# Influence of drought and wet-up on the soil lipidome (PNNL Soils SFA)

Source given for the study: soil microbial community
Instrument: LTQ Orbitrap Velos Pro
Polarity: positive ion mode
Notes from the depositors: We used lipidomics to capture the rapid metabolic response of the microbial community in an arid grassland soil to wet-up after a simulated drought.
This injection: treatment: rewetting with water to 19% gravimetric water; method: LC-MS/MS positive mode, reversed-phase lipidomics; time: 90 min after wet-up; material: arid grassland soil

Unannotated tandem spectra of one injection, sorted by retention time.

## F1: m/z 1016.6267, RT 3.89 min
strong (>30%): 600.3148 643.3800 425.2636 510.3522 625.3734 538.3482 201.1233 356.2415 461.2778 296.1960 173.1300
medium (5-30%): 492.3474 443.2710 700.3395 615.3824 314.2085 661.3870 224.1649

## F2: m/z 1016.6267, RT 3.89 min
strong (>30%): 661.3734 998.6209 643.3880
medium (5-30%): 851.5790
weak (<5%): 592.3036 833.5820 980.6552 679.3947

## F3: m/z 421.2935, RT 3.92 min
strong (>30%): 403.2831
medium (5-30%): 385.2729 301.2155
weak (<5%): 319.2259

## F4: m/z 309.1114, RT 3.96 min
strong (>30%): 291.1291
medium (5-30%): 290.1583 292.1065 273.1224
weak (<5%): 251.1732 239.0832 281.1534 263.1380 249.0675 253.0866 221.1556

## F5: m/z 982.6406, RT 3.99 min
strong (>30%): 609.3955 425.2642 591.3854 538.3475 296.1964
medium (5-30%): 397.2430 328.2473 496.3112 510.3573 356.2427 314.2068 627.4062 201.1230 478.3008 443.2742 581.4025 173.1280 556.3586

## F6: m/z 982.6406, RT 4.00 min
strong (>30%): 627.4164
medium (5-30%): 609.4216 964.6146
weak (<5%): 851.5798 628.0765 558.3886

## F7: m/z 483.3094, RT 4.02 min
strong (>30%): 483.3122 465.2995 447.2891 135.1166 395.2570
medium (5-30%): 397.2369 133.1010 225.0751 329.1741 415.2476 409.2363 391.2264 243.1736 379.2260 275.1267 429.2789 437.3040 341.1744

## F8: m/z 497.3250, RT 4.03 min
strong (>30%): 479.3154 497.3293 461.3050 135.1166 395.2571
medium (5-30%): 239.0911 411.2522 429.2628 147.0802 423.2521 133.1009 243.1738 343.1897 405.2421 339.1943 289.1430 345.2060 377.2456

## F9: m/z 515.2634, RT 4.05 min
strong (>30%): 497.3144 335.1725 479.2698
medium (5-30%): 351.1598 333.1716 153.0444
weak (<5%): 496.5092 317.1694 171.0283 299.1559 147.0574 315.1514 163.0334 498.3354 447.3070

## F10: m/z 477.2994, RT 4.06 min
strong (>30%): 459.2733
medium (5-30%): 393.2220 441.2368 421.2331 375.1937 449.4210 391.2148 351.3017 435.2539 341.1598 357.1418
weak (<5%): 460.2655 417.1859 419.2286 367.2315 407.1978 431.4184 323.2521

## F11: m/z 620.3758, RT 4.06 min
strong (>30%): 592.3634 507.3004 521.2725 602.3800 544.3472 408.2198
medium (5-30%): 535.2939 575.3843 549.3328 422.2244 309.1229 603.3282 436.2116 295.1212 425.4079 168.0776
weak (<5%): 584.3530 483.3402

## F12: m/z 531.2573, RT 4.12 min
strong (>30%): 513.3121
medium (5-30%): 367.1920 335.2056 495.3464 514.2407 445.2855 153.0180 512.4864
weak (<5%): 463.2686 477.3082 497.2916 349.2359 317.2898 171.0593 147.0107 179.0266

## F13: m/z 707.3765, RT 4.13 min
strong (>30%): 689.4203 639.3458
medium (5-30%): 688.7143 690.3658 671.4005 651.4062 567.2282 581.2603 623.4139 647.3767 621.2020 605.3353 649.3890 619.2842 555.3444
weak (<5%): 637.4295 663.4219 675.4584

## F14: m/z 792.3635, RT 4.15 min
strong (>30%): 775.3680 517.2059 431.1212 774.4417 327.0102 345.1042
medium (5-30%): 603.3304 240.9556 499.0125 412.9246 689.2824 585.1716 671.1330 259.0525 154.9645 756.4657 757.4573
weak (<5%): 584.1238

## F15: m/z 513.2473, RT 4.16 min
strong (>30%): 495.2134 349.1156
medium (5-30%): 335.1509 477.2886 331.1125 147.0076 153.0996
weak (<5%): 171.0339 313.0861 445.2685 299.1117 459.3269 317.1088

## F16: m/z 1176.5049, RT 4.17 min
strong (>30%): 1158.6644
medium (5-30%): 1144.4552 662.4933 1159.8201 1140.4164 1148.7161 1088.6536 1141.0168 984.6484 1108.7046 1142.7291 661.5637 1116.5463 1104.7623
weak (<5%): 841.4875 1117.7363 903.4556 1107.5537

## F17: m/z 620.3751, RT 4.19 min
strong (>30%): 507.2782 592.3842 521.3085 535.2735
medium (5-30%): 602.3672 408.2398 575.3630 549.3674 544.4151 295.1501 394.2213 309.1170 422.2484 390.2796 479.2664
weak (<5%): 436.2198 603.3768 425.3209

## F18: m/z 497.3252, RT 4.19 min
strong (>30%): 479.3152 497.3290 461.3047 135.1166 395.2572 239.0911 147.0801 411.2520
medium (5-30%): 133.1008 405.2418 429.2614 423.2517 289.1430 343.1896 243.1736 377.2457 339.1947 145.0645

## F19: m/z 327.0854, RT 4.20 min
strong (>30%): 309.1578
medium (5-30%): 308.2310 313.0817 285.1631 310.2109 227.1798 281.2285 271.2566 291.2248 299.3197 243.0659 267.2076
weak (<5%): 83.1158 257.1656 173.1024 283.1708 265.2112 280.3239

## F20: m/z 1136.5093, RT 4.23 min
strong (>30%): 603.1815 585.1349 327.0114 517.1893 1118.6637 431.2365 689.2848 499.2568 413.1464 671.3876 345.0847 240.9002 757.3346 670.7731 775.3289 1119.5829
medium (5-30%): 843.3409 498.4715

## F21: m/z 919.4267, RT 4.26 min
strong (>30%): 901.4753 919.4185
medium (5-30%): 883.4965 859.4371 900.6058 902.4458 851.4612 884.5243 861.4751 835.2748
weak (<5%): 572.2247 831.4182 875.6567 817.4520 860.4550 799.5227 891.2991 865.2783

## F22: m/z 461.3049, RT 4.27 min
strong (>30%): 443.2702
medium (5-30%): 377.2188 425.2796 405.1811 433.2965 419.2429 359.1865 391.1893 393.2181 415.1755 327.1359 341.1998 321.2402
weak (<5%): 444.2679 335.1855 407.3878 307.2610 325.2005

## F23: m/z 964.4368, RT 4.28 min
strong (>30%): 155.0699
medium (5-30%): 241.1066
weak (<5%): 173.0804 259.1167

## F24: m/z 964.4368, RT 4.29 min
strong (>30%): 517.1729 603.2508 326.9972 431.1913 689.2623 585.1619 240.9946 345.1159 499.1984 413.1235 947.4769 671.2757 946.7114
medium (5-30%): 775.2917 757.4232 259.0417 861.3248 498.2997

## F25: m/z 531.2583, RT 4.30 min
strong (>30%): 513.3141 367.1920
medium (5-30%): 335.2020 495.3575 503.3965 512.3442 153.0483 431.3206 432.3023 477.3480 349.1625
weak (<5%): 502.4577 445.3068 463.2554 299.1511 171.0763 497.3133 147.0655

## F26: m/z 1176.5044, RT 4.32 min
strong (>30%): 1158.6104 1144.4554
medium (5-30%): 412.0126 662.6276 1141.7218 844.3362 471.2392 776.9841 1159.4979 1120.5190 1100.5970 983.6046 726.5284 1148.7262 1118.6624 489.2559 507.1047 1000.5668

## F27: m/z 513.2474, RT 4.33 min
strong (>30%): 495.2625 349.1706
medium (5-30%): 335.1786 477.3392 331.1541 153.0381 147.0381 171.0477
weak (<5%): 445.2628 313.1416 299.1586 459.2997 317.1978

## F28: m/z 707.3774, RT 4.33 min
strong (>30%): 689.4483 639.3632 567.3184
medium (5-30%): 651.2958 688.6829 671.4371 623.3224 605.4180 555.2632 581.4033 621.3863 690.4594 637.2305 638.5789 647.1537
weak (<5%): 619.2510 633.3724 679.4286

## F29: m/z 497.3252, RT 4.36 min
strong (>30%): 479.3152 497.3292 461.3051 135.1167 395.2574 147.0803 239.0912 145.0647
medium (5-30%): 423.2532 411.2532 429.2634 133.1010 343.1901 289.1432 377.2460 339.1944 243.1740 405.2419

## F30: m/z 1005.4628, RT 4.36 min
strong (>30%): 987.6177 969.5660
medium (5-30%): 986.6159 988.6914 937.6859 947.6783 951.8610 945.0514 859.6503 972.5717 970.6248 929.6878 977.7802 945.7138 961.7310 960.6251 892.6804 936.6176

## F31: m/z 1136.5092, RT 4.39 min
strong (>30%): 327.0244 603.1898 413.1270 517.3026 499.0856 431.1542 585.0837 671.3943 757.2063 345.1144 241.1152 689.3376 861.3604 843.3768 1119.6732
medium (5-30%): 775.4252 1118.6761 670.7817

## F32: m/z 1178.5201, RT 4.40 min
strong (>30%): 1160.8727 599.4824
medium (5-30%): 1142.7874 1015.7368 1146.8026 1161.8804 1076.4304 663.5312 778.5425 1135.8655 748.5596 1120.8120 1132.3879 1052.2258 1106.2007 884.4905 893.6190 763.1094

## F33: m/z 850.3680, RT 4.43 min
strong (>30%): 832.6094
medium (5-30%): 571.3528 833.5400 814.6830 815.5480 831.9130 782.4781 327.1198 818.5211 489.2367 792.5676 627.4987 814.0026 790.4586 781.5892 797.4424 766.5643
weak (<5%): 806.6523

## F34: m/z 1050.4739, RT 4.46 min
strong (>30%): 603.1774 431.1414 327.1177 517.2268 413.1861 671.1162 585.1776 689.3233 499.2839 240.9874 1033.5676 345.0788 775.4397
medium (5-30%): 1032.7954 756.9090 757.5308 842.8488 498.5831

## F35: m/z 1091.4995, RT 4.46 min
strong (>30%): 1073.7404
medium (5-30%): 1055.7184 1059.7421 1047.7843 922.0468 1061.7533 953.4064 949.6365 1037.7233 780.5244 1069.6747 1022.5887 1005.7562 722.5189 1048.4274 803.6216 943.7786 763.4385

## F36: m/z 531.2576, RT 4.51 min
strong (>30%): 147.0801 179.0700
medium (5-30%): 133.0282 123.0801 153.0907
weak (<5%): 171.1011

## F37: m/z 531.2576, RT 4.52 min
strong (>30%): 513.3075
medium (5-30%): 335.1908 367.1789 495.3356 512.6699 153.0415 147.0440 317.1976 503.3541 171.0704 299.2116 349.2219
weak (<5%): 477.3895 431.3348 485.3796 497.3488 432.3273 179.1038

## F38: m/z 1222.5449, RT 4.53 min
strong (>30%): 499.1231 671.2708 517.2441 585.1429 603.2953 327.1403 413.2051 431.1132 757.3689 689.4214 843.1665 345.1698
medium (5-30%): 1204.6301 775.2685 241.0475 756.5943 412.3271 929.3399

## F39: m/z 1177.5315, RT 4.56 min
strong (>30%): 1160.7711 1161.7205 1135.7244
medium (5-30%): 1106.9199 758.4576 1142.8707 1169.6703 1016.4641 1115.6462 1046.6456 1018.8823 1060.8408 1044.5521 1143.7921 1133.9712 1105.7992 846.4437 876.1533

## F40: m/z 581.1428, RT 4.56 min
strong (>30%): 563.3847 506.0052 562.4596
medium (5-30%): 513.3384 545.3721 537.2581 495.3839 564.3544 521.3464 512.3176 507.0801 525.3837 546.4932 548.8755 479.4475 497.3208 535.4826
weak (<5%): 468.4865

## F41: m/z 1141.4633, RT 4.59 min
strong (>30%): 1141.4641
medium (5-30%): 625.2458 711.2826 797.3185 539.2090 883.3553 453.1721 1055.4292 969.3914 367.1356
weak (<5%): 281.0989 195.0627

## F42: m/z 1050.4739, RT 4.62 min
strong (>30%): 1032.6270 603.2569 517.2246 327.0611 412.9705 431.2128 499.1257 585.2176 1033.6066 671.1041 689.4227 240.9468 345.1062
medium (5-30%): 843.3074 757.3055 947.3828 1031.8644 775.4076

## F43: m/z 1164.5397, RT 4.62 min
strong (>30%): 326.9582 517.2277 431.1864 345.0657 240.9298 499.2136 603.2406 1146.7095 585.3305 413.1273
medium (5-30%): 671.4097 412.1953 584.6848 689.2530 757.4695 670.7015 259.1317 498.2399

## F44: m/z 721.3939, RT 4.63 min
strong (>30%): 703.4579 653.3556 581.3298 665.4333
medium (5-30%): 637.4147 702.6253 685.4401 569.2867 619.3585 495.4017 571.3422 704.4453 661.3881 659.3831 563.2970 541.2449
weak (<5%): 635.3797 677.4130

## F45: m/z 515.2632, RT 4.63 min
strong (>30%): 497.2811
medium (5-30%): 335.1835 351.1857 479.2867 333.1711 153.0320 447.2824 315.1558
weak (<5%): 147.0654 171.0524 163.0382 337.1963

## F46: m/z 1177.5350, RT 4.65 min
strong (>30%): 1159.8041 1141.9446
medium (5-30%): 607.3344 1108.6527 1091.8700 875.6446 881.5256 664.4882 1109.5112 1012.3136 735.4149 1055.8625 1160.4637 653.6562 1119.8087 955.6815 1105.1471 957.8141

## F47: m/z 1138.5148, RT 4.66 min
strong (>30%): 326.9654 517.1996 585.2153 500.2589 240.9746 499.1812 432.2102 518.3021 672.2731 603.1821 587.1979 605.2943 758.4586 414.1725 691.3385 413.1916 501.2476 673.3558

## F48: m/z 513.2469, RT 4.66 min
strong (>30%): 495.2892 335.1582 349.1642
medium (5-30%): 153.0182 477.2770 171.0349 147.0566 317.1685 331.1446 299.1282
weak (<5%): 313.1224 445.2110

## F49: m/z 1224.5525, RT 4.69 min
strong (>30%): 326.9731 586.2204 499.3839 585.1339 431.1245 672.3804 500.2281 758.2750 671.4263 518.2558 328.1003 1206.8102 413.1110 517.2892 604.3586 673.3809 414.2305 603.2313

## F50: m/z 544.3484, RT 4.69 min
strong (>30%): 445.3127 516.3989
medium (5-30%): 526.3958 499.3769 346.2628 397.3076 473.2960
weak (<5%): 417.3690 298.2924 455.2851

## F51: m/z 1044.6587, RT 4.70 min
strong (>30%): 661.4532 643.4802
medium (5-30%): 1026.6425 675.5961 592.4641
weak (<5%): 879.6844 625.3850 679.4747

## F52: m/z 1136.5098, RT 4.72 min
strong (>30%): 326.9432 603.1309 413.0511 431.1176 517.1578 689.3212 671.2810 499.3015 345.1124 585.3500 757.1584 241.0726 775.1422 498.4351 843.3787
medium (5-30%): 584.6998 861.4387 670.5953

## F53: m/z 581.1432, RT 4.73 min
strong (>30%): 563.3849 562.4502
medium (5-30%): 545.3828 513.2884 549.3367 564.3159 495.2992 521.3318 544.3113 546.4136 511.3765
weak (<5%): 493.3551 479.3753 535.4811 455.2362 481.2570 457.3300 553.4066

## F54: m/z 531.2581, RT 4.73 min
strong (>30%): 513.2933 367.1366
medium (5-30%): 335.1420 512.4567 349.1191 495.3118 153.0160 179.0145 331.1438 147.0311 171.0135
weak (<5%): 497.3022 463.3445

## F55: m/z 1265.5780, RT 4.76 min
strong (>30%): 1247.8774 1221.8213 1247.2596
medium (5-30%): 1229.7821 1233.9338 1177.4845 1151.8119 1099.5397 1248.6283 983.5933 1233.1627 859.3984 1166.9625 1230.5839 1204.8164 578.4526 776.6630 865.5975

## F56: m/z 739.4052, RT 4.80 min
strong (>30%): 721.4714 671.3574 599.3243
medium (5-30%): 720.7918 683.3991 703.4311 581.3605 653.4135 665.3514 637.3889 722.4373 655.3987 619.3748 711.3750 681.4221
weak (<5%): 695.4706 359.2296 702.7664

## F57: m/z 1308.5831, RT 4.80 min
strong (>30%): 412.9211 326.9077 499.2076 671.2764 585.2434 757.2453 603.2567 689.3371 517.2849 431.1199 775.3553 1290.7026 843.5233 345.1789 670.5013
medium (5-30%): 929.4522 584.4937 498.5216

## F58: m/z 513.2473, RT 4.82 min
strong (>30%): 495.2735 335.1650 349.1344
medium (5-30%): 153.0038 171.0085 317.1325 147.0056 331.1054 299.1233 477.3715 313.1052
weak (<5%): 161.0191 123.0333

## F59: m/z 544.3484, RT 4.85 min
strong (>30%): 445.2627 516.3584
medium (5-30%): 499.3379 526.3640 397.2930 346.1998 473.2910
weak (<5%): 417.2972 298.1681

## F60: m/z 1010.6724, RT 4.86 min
strong (>30%): 627.4893 992.7296
medium (5-30%): 609.5266 558.4973 993.6971
weak (<5%): 879.6992 861.7369

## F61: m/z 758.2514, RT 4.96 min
strong (>30%): 600.1475
medium (5-30%): 515.0580 713.2313 628.1422 532.0851

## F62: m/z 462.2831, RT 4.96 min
strong (>30%): 445.2126 401.2552
medium (5-30%): 444.2757
weak (<5%): 426.3436 443.4845

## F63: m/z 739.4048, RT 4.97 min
strong (>30%): 721.4295 671.3599
medium (5-30%): 739.4101 599.3389 703.4163 720.4433 683.3882 581.3648 637.3714 670.5909 653.3436 681.3983 722.4156
weak (<5%): 655.4686 665.3658 679.3195 619.3788 707.5283

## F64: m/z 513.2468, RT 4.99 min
strong (>30%): 495.2687 349.1676
medium (5-30%): 335.1773 331.1494 153.0253 171.0633 477.2933 147.0383 313.1258
weak (<5%): 445.3851 317.1484 299.1667

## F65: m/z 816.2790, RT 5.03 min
strong (>30%): 563.1178 309.0481 399.1263
medium (5-30%): 426.9918 291.0251 681.0073 798.5728 545.2327 381.1078
weak (<5%): 517.1903 653.2846 561.6180 797.9088

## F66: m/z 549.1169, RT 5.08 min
strong (>30%): 549.1173
medium (5-30%): 521.2545
weak (<5%): 521.1218 400.0931 399.0845

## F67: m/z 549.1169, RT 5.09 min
strong (>30%): 531.3403 530.3464
medium (5-30%): 481.3582 513.3498 532.3224 521.3120 489.2263 493.2814 491.3743 517.4039 512.3621 463.3356
weak (<5%): 479.2987 447.2760 485.1840 503.3585 504.3122 514.3674

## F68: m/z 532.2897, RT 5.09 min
strong (>30%): 514.3741 515.2492 480.3354
medium (5-30%): 497.2613 498.3524 513.5678 496.3002 290.3369 368.1709 462.3444 472.3010 336.1941 464.3325 448.2144 478.3734
weak (<5%): 367.2514 430.2440 487.4172

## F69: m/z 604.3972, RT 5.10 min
strong (>30%): 491.3003 576.4055 587.3721 490.3654 586.4263
medium (5-30%): 575.4389 505.3483 461.2678 489.4417 504.3485 559.4271 585.4433 441.3301 440.3778 519.3662 558.4307 335.1919 291.1761

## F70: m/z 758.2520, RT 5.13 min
strong (>30%): 600.1473
medium (5-30%): 515.0579 713.2308 628.1420 532.0848

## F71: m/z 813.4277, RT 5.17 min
strong (>30%): 795.4625 646.3799
medium (5-30%): 769.4843 551.3309 753.4730 777.4540 662.3107 569.3301 440.2827 702.1786 681.4059 767.5182
weak (<5%): 400.1750 796.5165 755.3948 534.3214 290.0899 785.5189

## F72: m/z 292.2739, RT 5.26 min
strong (>30%): 243.2044 273.1917
medium (5-30%): 122.0313 242.2061 123.0770 244.1989

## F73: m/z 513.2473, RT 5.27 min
strong (>30%): 495.2226 335.1658 349.1319
medium (5-30%): 477.3018 147.0251 153.0289 317.1464 445.2375 171.0657
weak (<5%): 331.1582 299.1565 485.4224

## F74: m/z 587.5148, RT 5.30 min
strong (>30%): 569.4484 298.2635 419.4462
medium (5-30%): 568.6760 272.2870 316.2772 290.2584 519.3785 551.4177 342.3210 570.4227 527.4142 543.5069 299.2762 297.2321 242.2542 529.3624 418.4223
